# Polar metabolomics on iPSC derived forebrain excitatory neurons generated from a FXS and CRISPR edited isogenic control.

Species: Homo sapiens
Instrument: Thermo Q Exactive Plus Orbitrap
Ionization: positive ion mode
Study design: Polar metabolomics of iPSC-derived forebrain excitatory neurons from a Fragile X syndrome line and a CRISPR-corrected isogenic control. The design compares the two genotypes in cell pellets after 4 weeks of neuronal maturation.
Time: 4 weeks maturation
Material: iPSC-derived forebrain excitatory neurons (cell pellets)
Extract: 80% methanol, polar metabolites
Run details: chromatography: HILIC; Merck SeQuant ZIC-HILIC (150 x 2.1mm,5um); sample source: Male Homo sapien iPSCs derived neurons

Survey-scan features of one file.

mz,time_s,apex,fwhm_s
136.087,3,4.7e5,111
152.082,4,2.2e5,111
168.113,4,9.1e4,113
154.097,12,2.0e5,109
122.071,13,4.1e5,111
114.128,13,2.6e5,108
134.071,13,2.4e5,111
141.102,13,1.3e5,108
164.082,13,1.3e5,108
121.076,13,1.2e5,106
147.092,13,3.6e4,23
149.074,13,3.2e4,33
206.092,13,2.7e4,15
84.081,15,3.0e5,111
208.023,15,1.1e5,12
134.096,15,3.8e4,29
296.051,15,3.6e4,26
175.087,15,2.8e4,12
190.134,15,2.7e4,15
188.107,15,2.7e4,10
166.098,16,1.8e5,109
101.060,16,4.2e4,17
113.071,18,3.8e5,20
138.066,18,2.3e5,111
157.061,18,3.8e4,20
283.165,18,3.7e4,51
174.055,18,3.5e4,35
184.133,18,3.4e4,22
335.196,18,3.3e4,29
232.169,18,3.2e4,15
174.103,18,2.9e4,28
127.098,19,3.8e4,22
144.138,20,4.0e4,22
101.116,20,3.9e4,13
123.075,20,3.2e4,20
135.055,20,3.0e4,19
149.107,22,3.7e4,9
144.077,23,3.9e4,86
177.066,23,3.1e4,22
136.112,23,2.7e4,13
155.154,25,2.3e5,102
162.066,25,3.3e4,29
191.085,26,3.8e4,36
221.074,26,3.4e4,71
208.170,26,3.4e4,36
84.056,28,9.5e4,108
178.061,28,4.4e4,52
269.211,28,3.9e4,13
170.073,28,3.7e4,13
421.173,28,3.5e4,25
219.124,28,3.2e4,7
222.149,29,3.9e4,33
208.144,29,3.4e4,17
168.946,29,3.2e4,20
227.139,29,2.7e4,19
208.023,31,7.6e4,15
150.091,31,6.0e4,92
206.117,31,2.9e4,23
131.060,32,4.8e4,70
171.076,32,3.3e4,32
240.170,32,2.9e4,23
152.118,32,2.9e4,6
152.093,32,2.7e4,15
199.108,34,3.5e4,12
147.080,34,3.0e4,35
394.352,34,2.3e4,15
183.078,35,3.3e4,19
140.118,35,3.3e4,31
101.060,35,3.0e4,16
164.071,36,3.6e4,47
223.119,36,3.5e4,22
230.139,36,3.2e4,38
234.918,38,5.1e4,80
157.988,38,3.5e4,63
198.196,39,3.4e4,15
158.986,39,3.4e4,16
156.138,41,3.8e4,68
170.081,42,3.7e4,35
118.074,42,3.5e4,9
118.099,42,2.8e4,7
169.142,44,3.6e4,33
144.102,45,2.2e5,108
204.030,45,5.8e4,93
177.033,45,4.3e4,19
170.118,45,4.2e4,99
158.040,45,3.8e4,47
169.068,45,3.8e4,7
215.158,45,3.5e4,48
119.061,45,2.4e4,15
126.066,47,2.6e5,111
138.103,47,1.3e5,111
128.107,47,1.2e5,108
147.055,47,8.7e4,17
210.079,47,4.2e4,73
108.064,47,4.2e4,63
178.131,47,3.5e4,51
438.378,47,3.2e4,45
174.149,47,3.1e4,61
184.064,47,2.5e4,20
85.077,48,2.9e5,111
126.103,48,1.4e5,111
150.066,48,1.1e5,109
130.098,48,6.8e4,77
200.128,48,4.1e4,86
137.059,48,4.1e4,98
137.090,48,3.7e4,26
225.123,48,3.5e4,20
188.129,48,3.4e4,12
179.081,48,3.2e4,51
229.119,48,2.6e4,15
198.149,50,4.3e5,100
128.082,50,1.8e5,108
152.107,50,3.7e4,38
146.071,50,3.7e4,29
141.139,50,3.6e4,12
160.967,50,3.1e4,12
141.085,50,3.1e4,15
123.081,51,4.8e4,12
181.133,51,2.9e4,17
118.082,52,7.9e4,22
95.086,52,2.7e4,7
663.453,54,4.1e4,51
127.098,54,3.9e4,39
133.101,54,3.5e4,52
185.092,54,3.5e4,57
230.139,54,3.3e4,26
101.060,54,2.8e4,12
391.284,54,2.7e4,16
157.061,54,2.5e4,13
163.075,55,3.7e4,36
199.108,55,3.0e4,12
194.137,55,2.9e4,16
200.093,60,3.1e4,12
88.051,61,3.0e4,10
162.066,63,3.6e4,16
164.107,63,3.6e4,44
177.139,63,3.6e4,52
168.946,63,3.3e4,13
73.085,63,3.1e4,7
101.116,63,3.1e4,28
145.076,63,2.7e4,6
173.092,63,2.5e4,9
145.097,64,1.1e5,111
130.163,64,6.1e4,45
197.092,64,3.1e4,10
123.075,64,2.6e4,10
107.967,64,2.4e4,15
118.082,66,7.7e4,15
130.154,66,7.6e4,17
178.114,66,4.2e4,10
178.035,66,3.8e4,42
83.086,66,3.2e4,32
157.170,67,5.3e4,68
114.075,67,4.0e4,36
141.983,67,3.7e4,63
225.123,67,3.7e4,44
160.087,67,3.2e4,48
199.108,67,3.1e4,29
97.040,68,9.3e4,108
195.122,68,8.4e4,63
147.092,68,3.6e4,15
106.065,68,3.5e4,29
126.128,68,3.4e4,38
128.144,68,3.3e4,35
197.103,70,3.9e4,74
208.144,70,3.9e4,63
219.124,70,3.6e4,10
421.173,70,3.5e4,13
165.066,70,3.4e4,13
157.046,70,2.8e4,16
183.124,70,2.8e4,13
199.152,71,6.0e4,93
144.138,71,4.5e4,60
222.149,71,4.0e4,58
171.138,71,3.9e4,39
272.185,71,3.1e4,31
183.078,71,2.9e4,19
152.118,73,3.5e4,42
152.107,73,3.5e4,15
160.076,73,3.3e4,54
232.154,73,3.0e4,16
118.082,74,7.6e4,25
84.064,74,3.6e4,23
208.170,74,3.3e4,16
89.060,77,3.7e4,58
133.097,77,3.6e4,102
274.910,77,3.2e4,9
210.124,77,2.6e4,9
124.059,77,2.5e4,12
159.100,79,4.5e4,77
162.066,79,4.2e4,31
232.169,79,3.3e4,23
177.033,79,3.1e4,20
73.085,79,3.1e4,16
129.139,79,3.0e4,23
193.002,79,2.7e4,13
83.086,79,2.6e4,10
209.201,80,4.5e4,29
228.196,80,4.2e4,17
86.072,80,3.1e4,38
